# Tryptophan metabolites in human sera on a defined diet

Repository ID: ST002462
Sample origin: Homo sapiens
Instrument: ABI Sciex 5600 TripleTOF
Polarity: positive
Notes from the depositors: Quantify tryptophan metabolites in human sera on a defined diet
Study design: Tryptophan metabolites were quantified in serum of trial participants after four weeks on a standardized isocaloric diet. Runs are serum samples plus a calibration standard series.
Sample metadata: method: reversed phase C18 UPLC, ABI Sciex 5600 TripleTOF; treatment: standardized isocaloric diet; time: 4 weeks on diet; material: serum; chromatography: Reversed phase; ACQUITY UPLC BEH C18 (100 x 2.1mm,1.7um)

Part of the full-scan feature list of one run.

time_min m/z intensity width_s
8.09 375.247 3.5e2 7
8.09 156.982 3.4e2 21
8.09 131.980 3.3e2 9
8.09 90.514 3.2e2 18
8.09 184.905 3.0e2 11
8.09 123.092 3.0e2 14
8.09 265.135 2.9e2 14
8.09 263.157 2.9e2 14
8.09 115.951 2.9e2 18
8.09 241.281 2.8e2 41
8.09 129.067 2.5e2 25
8.09 137.110 2.4e2 14
8.09 163.958 2.3e2 21
8.09 102.963 2.3e2 14
8.09 136.127 2.1e2 18
8.09 217.884 2.0e2 11
8.09 158.019 1.7e2 16
8.09 144.116 1.6e2 44
8.09 126.068 1.5e2 16
8.09 185.004 1.2e2 16
8.09 359.251 8.5e1 16
8.13 267.153 7.6e2 16
8.13 227.154 6.8e2 18
8.13 153.144 6.1e2 12
8.13 151.091 1.9e2 23
8.13 372.148 1.3e2 16
8.13 384.347 1.2e2 23
8.13 111.054 8.5e1 25
8.13 82.020 6.5e1 34
8.17 135.130 4.1e2 12
8.17 139.089 3.4e2 12
8.17 181.143 2.7e2 16
8.17 245.167 2.5e2 16
8.21 222.171 2.8e2 18
8.24 237.138 1.1e3 16
8.24 192.121 9.0e2 7
8.24 177.109 3.1e2 7
8.24 151.127 2.2e2 37
8.24 133.114 1.9e2 30
8.24 79.060 8.1e1 14
